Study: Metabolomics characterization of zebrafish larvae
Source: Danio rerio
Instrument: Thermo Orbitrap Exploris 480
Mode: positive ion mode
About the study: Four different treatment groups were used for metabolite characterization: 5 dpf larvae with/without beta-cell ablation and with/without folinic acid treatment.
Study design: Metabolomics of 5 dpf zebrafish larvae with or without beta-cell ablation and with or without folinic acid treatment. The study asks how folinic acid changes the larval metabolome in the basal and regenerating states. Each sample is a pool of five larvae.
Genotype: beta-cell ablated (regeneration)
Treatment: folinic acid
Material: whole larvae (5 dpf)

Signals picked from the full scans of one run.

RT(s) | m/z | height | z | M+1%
210 | 346.331 | 1.4e5 | - | -
210 | 203.139 | 1.4e5 | - | -
210 | 596.371 | 1.3e5 | 1 | 32
210 | 706.506 | 7.9e4 | 1 | 46
210 | 456.405 | 7.0e5 | 1 | 34
210 | 638.337 | 3.5e5 | - | -
210 | 464.387 | 1.8e5 | 1 | 32
210 | 666.368 | 1.0e5 | 1 | 36
211 | 598.387 | 1.3e5 | - | -
211 | 143.081 | 9.0e4 | - | -
211 | 568.294 | 8.4e4 | - | -
212 | 480.345 | 5.0e5 | - | -
212 | 152.100 | 1.4e5 | - | -
212 | 146.064 | 8.4e4 | - | -
212 | 590.322 | 2.3e5 | 1 | 36
212 | 345.232 | 9.3e4 | - | -
213 | 183.149 | 1.7e5 | - | -
213 | 313.075 | 9.6e4 | - | -
214 | 244.081 | 2.1e5 | - | -
214 | 572.370 | 1.9e5 | 1 | 39
214 | 568.398 | 1.0e5 | - | -
214 | 383.400 | 1.0e5 | - | -
214 | 455.371 | 8.6e4 | - | -
214 | 121.076 | 8.6e4 | - | -
216 | 118.086 | 5.8e5 | - | -
216 | 449.802 | 2.1e5 | 2 | 72
216 | 481.349 | 1.2e5 | - | -
216 | 675.676 | 5.9e5 | 1 | 53
216 | 190.097 | 5.6e5 | 1 | 11
216 | 79.021 | 5.5e5 | - | -
216 | 267.157 | 8.6e4 | - | -
217 | 224.103 | 1.2e5 | - | -
218 | 184.073 | 1.8e5 | - | -
218 | 464.314 | 9.0e4 | - | -
219 | 406.389 | 1.1e5 | - | -
219 | 534.355 | 7.8e4 | - | -
219 | 548.372 | 6.0e5 | 1 | 33
219 | 544.339 | 5.4e5 | 1 | 29
219 | 590.382 | 1.6e5 | - | -
219 | 321.315 | 9.1e4 | - | -
219 | 850.596 | 8.9e4 | - | -
219 | 338.352 | 8.2e4 | - | -
220 | 787.669 | 2.6e5 | - | -
220 | 528.309 | 1.6e5 | - | -
220 | 421.799 | 1.5e5 | 2 | 32
220 | 785.495 | 1.4e5 | - | -
220 | 434.807 | 9.1e4 | 2 | 66
222 | 221.092 | 1.7e5 | - | -
222 | 556.340 | 8.0e4 | - | -
223 | 108.056 | 4.2e5 | - | -
223 | 536.371 | 3.6e5 | 1 | 32
223 | 188.103 | 2.6e5 | - | -
223 | 784.491 | 2.3e5 | - | -
223 | 798.565 | 1.5e5 | 1 | 56
223 | 94.729 | 1.4e5 | - | -
223 | 408.791 | 1.1e5 | - | -
223 | 546.355 | 3.3e5 | 1 | 32
223 | 813.685 | 3.3e5 | 1 | 50
223 | 466.330 | 3.3e5 | 1 | 23
223 | 452.314 | 1.2e5 | - | -
223 | 222.112 | 1.0e5 | - | -
223 | 501.358 | 8.4e4 | - | -
225 | 579.422 | 3.7e5 | - | -
225 | 522.407 | 1.4e5 | - | -
225 | 222.112 | 1.4e5 | - | -
225 | 788.668 | 1.2e5 | - | -
225 | 552.484 | 8.4e4 | - | -
225 | 538.387 | 7.0e5 | 1 | 33
225 | 496.278 | 2.0e5 | - | -
225 | 94.729 | 1.8e5 | - | -
225 | 824.578 | 1.3e5 | - | -
225 | 130.905 | 1.3e5 | - | -
228 | 518.323 | 6.7e5 | - | -
228 | 553.406 | 3.1e5 | - | -
228 | 484.436 | 1.9e5 | - | -
228 | 574.317 | 1.5e5 | 1 | 30
228 | 222.084 | 1.3e5 | - | -
228 | 740.522 | 1.2e5 | 1 | 69
228 | 756.518 | 1.2e5 | - | -
228 | 478.330 | 1.1e5 | - | -
228 | 876.553 | 8.4e4 | - | -
229 | 802.538 | 5.8e5 | - | -
229 | 508.376 | 2.5e5 | 1 | 24
229 | 124.087 | 2.0e5 | - | -
229 | 494.359 | 1.8e5 | 1 | 29
229 | 548.334 | 1.3e5 | 1 | 36
229 | 508.457 | 2.2e5 | - | -
229 | 871.078 | 7.8e4 | - | -
229 | 875.073 | 7.8e4 | - | -
230 | 338.050 | 2.7e5 | - | -
230 | 179.040 | 2.2e5 | - | -
230 | 506.324 | 1.8e5 | - | -
230 | 519.326 | 1.8e5 | - | -
230 | 496.415 | 1.1e5 | - | -
231 | 496.377 | 4.1e5 | - | -
231 | 707.076 | 2.6e5 | - | -
231 | 336.053 | 1.2e5 | - | -
231 | 552.060 | 9.1e4 | - | -
231 | 283.050 | 8.4e4 | - | -
231 | 79.230 | 7.8e4 | - | -
